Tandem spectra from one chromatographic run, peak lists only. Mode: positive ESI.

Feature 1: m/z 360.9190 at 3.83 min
m/z = 125.017 171.023 172.027 173.040 186.100 199.022 217.029 218.033
Relative intensity = 3.6 59.3 3.2 58.1 3.3 10.4 100.0 5.1

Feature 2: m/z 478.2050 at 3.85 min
m/z = 84.083 102.053 114.055 129.072 145.058 159.123 174.077 175.046 189.056 207.064 217.068 255.161 308.095 309.060 316.138 349.136 351.091 351.686 361.108 400.774 407.150 407.164 408.141 420.073 431.239 436.279 442.343 447.180
Relative intensity = 20.1 27.9 20.7 21.2 59.8 20.1 29.1 26.3 36.9 31.3 21.2 25.1 21.2 23.5 22.9 31.8 21.8 28.5 32.4 27.4 22.3 32.4 100.0 23.5 21.2 21.2 39.1 21.8

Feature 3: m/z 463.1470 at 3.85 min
m/z = 137.039 145.068 155.060 162.059 171.052 173.061 174.065 176.080 178.085 189.061 204.088 206.117 217.052 223.094 231.064 233.165 249.073 249.086 250.079 284.126 302.101 318.749 331.120 333.199 345.060 381.232 385.129 440.664
Relative intensity = 3.9 20.5 3.8 6.1 5.0 7.3 4.1 5.1 4.0 5.7 8.3 4.6 100.0 4.1 10.3 4.1 36.1 14.3 6.5 4.6 4.2 5.7 3.9 4.1 5.6 6.4 6.1 5.3

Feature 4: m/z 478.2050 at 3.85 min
m/z = 70.071 97.029 122.026 129.064 135.080 141.068 143.119 161.057 168.074 172.117 201.005 207.064 216.088 243.090 248.076 249.125 317.112 335.203 350.084 350.111 351.088 397.137 407.149 408.145 436.087 460.243 461.180 461.227
Relative intensity = 28.1 31.2 34.4 26.9 29.4 24.4 24.4 27.5 27.5 28.7 25.0 48.7 32.5 38.1 23.8 33.6 40.0 31.9 24.4 54.4 29.2 31.2 100.0 24.4 25.6 23.8 23.8 24.4

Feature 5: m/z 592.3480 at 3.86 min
m/z = 97.031 115.087 133.082 183.154 207.064 217.032 248.104 283.146 315.154 340.994 343.213 351.044 351.161 366.191 368.668 371.103 401.136 402.233 404.097 423.082 435.112 466.180 474.049 483.202 533.982 550.773 575.192 579.164
Relative intensity = 62.9 47.1 47.1 60.0 51.4 47.1 54.3 87.1 64.3 48.6 65.7 51.4 47.1 61.4 51.4 54.3 80.0 55.7 51.4 54.3 48.6 61.4 55.7 54.3 100.0 47.1 52.9 47.1

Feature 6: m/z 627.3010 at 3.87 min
m/z = 139.079 157.050 182.042 200.151 203.074 205.095 218.182 242.163 243.900 263.141 280.088 310.168 324.105 344.236 364.137 418.939 419.120 431.031 449.267 480.944 481.211 507.285 512.163 532.713 569.187 582.228 586.067 610.209
Relative intensity = 77.2 86.0 96.5 78.9 57.9 68.4 73.7 96.5 63.1 57.9 75.4 96.5 64.9 100.0 100.0 57.9 64.9 57.9 75.4 68.4 77.2 91.3 57.9 78.9 71.9 57.9 64.9 66.7

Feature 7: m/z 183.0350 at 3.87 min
m/z = 68.062 77.040 86.102 95.058 95.087 97.031 97.968 97.974 100.934 101.039 101.102 102.050 113.043 116.054 119.089 125.021 127.052 128.058 129.055 129.073 138.102 140.050 140.060 141.990 154.071 165.047 167.064 167.072
Relative intensity = 7.7 53.9 15.5 14.5 10.2 12.3 16.5 15.5 11.6 11.1 9.1 10.7 14.5 9.5 6.8 30.4 8.6 17.7 8.2 6.1 10.9 68.2 40.9 6.6 12.3 9.1 100.0 21.0

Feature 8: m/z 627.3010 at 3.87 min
m/z = 57.025 109.035 138.052 191.082 215.141 249.048 313.100 315.079 317.165 357.136 382.232 417.207 418.136 424.167 426.090 444.239 452.160 456.241 469.165 470.206 483.091 497.261 498.274 540.674 553.253 569.208 605.210 619.183
Relative intensity = 58.1 47.0 93.0 50.0 47.7 44.2 43.0 51.1 66.3 98.8 46.5 56.9 52.3 58.1 53.5 50.0 60.5 47.7 44.2 45.3 46.5 66.3 70.9 73.2 44.2 55.8 43.0 100.0

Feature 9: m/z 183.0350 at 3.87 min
m/z = 65.041 67.052 72.944 77.038 79.055 83.052 91.018 97.026 97.969 98.972 109.060 114.053 115.057 119.090 123.082 123.089 125.026 128.049 128.061 134.095 140.050 142.063 154.069 166.046 167.061 168.070 168.089 183.038
Relative intensity = 7.8 4.6 4.8 17.0 9.4 11.6 6.8 4.8 20.2 5.6 9.4 5.6 9.8 6.8 5.8 9.2 33.3 8.2 11.0 5.0 100.0 9.6 16.7 4.8 88.2 8.0 9.0 7.0

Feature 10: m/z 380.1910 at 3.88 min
m/z = 86.102 101.075 110.076 120.079 123.087 135.126 136.103 142.120 142.128 143.128 166.075 166.086 169.138 172.125 174.056 187.144 187.158 188.144 213.105 221.127 245.198 264.071 268.096 289.194 298.120 303.223 362.144 363.238
Relative intensity = 12.6 12.0 6.4 28.8 5.6 7.0 6.5 10.2 18.8 11.1 5.6 7.6 6.4 6.3 5.9 100.0 29.7 7.5 8.1 22.5 8.7 5.9 6.5 8.0 7.4 5.6 5.6 10.7

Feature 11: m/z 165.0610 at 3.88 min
m/z = 77.039 79.050 91.057 92.052 93.068 103.054 103.060 104.065 105.069 106.053 107.045 107.050 108.055 111.987 119.015 119.079 120.078 123.077 124.089 128.048 131.048 131.054 135.028 137.082 139.052 145.012 147.078 150.052
Relative intensity = 38.0 19.4 36.1 22.2 82.2 47.7 43.0 43.5 32.4 20.4 19.4 41.4 34.2 38.0 51.8 19.4 41.7 20.4 26.9 27.8 50.6 37.0 22.2 100.0 61.1 25.0 36.1 24.1

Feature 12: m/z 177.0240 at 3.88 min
m/z = 55.019 76.035 77.041 78.044 89.040 89.045 91.054 94.068 104.026 105.071 107.051 116.046 116.062 117.032 118.041 129.074 130.063 130.078 133.031 134.036 134.043 145.034 145.067 146.059 149.065 154.061 162.052 163.054
Relative intensity = 13.8 16.0 14.7 14.3 100.0 32.6 21.6 6.7 10.7 8.6 17.5 11.2 10.7 21.6 11.7 8.8 10.2 30.2 14.0 7.6 7.5 17.4 8.2 8.4 16.5 7.3 18.8 7.8

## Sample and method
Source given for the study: cover crops
Preparation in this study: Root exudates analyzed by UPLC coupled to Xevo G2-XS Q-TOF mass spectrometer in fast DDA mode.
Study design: Root exudates of about 19 cover crop species were profiled by untapped LC-MS/MS in data-dependent acquisition mode. Each species has about three replicates, alongside pooled QC and blank samples. The design supports comparing exudate profiles between species.
Sample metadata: material: root exudate
Project: CoverCrop RootExudates LCMS/MS DDA
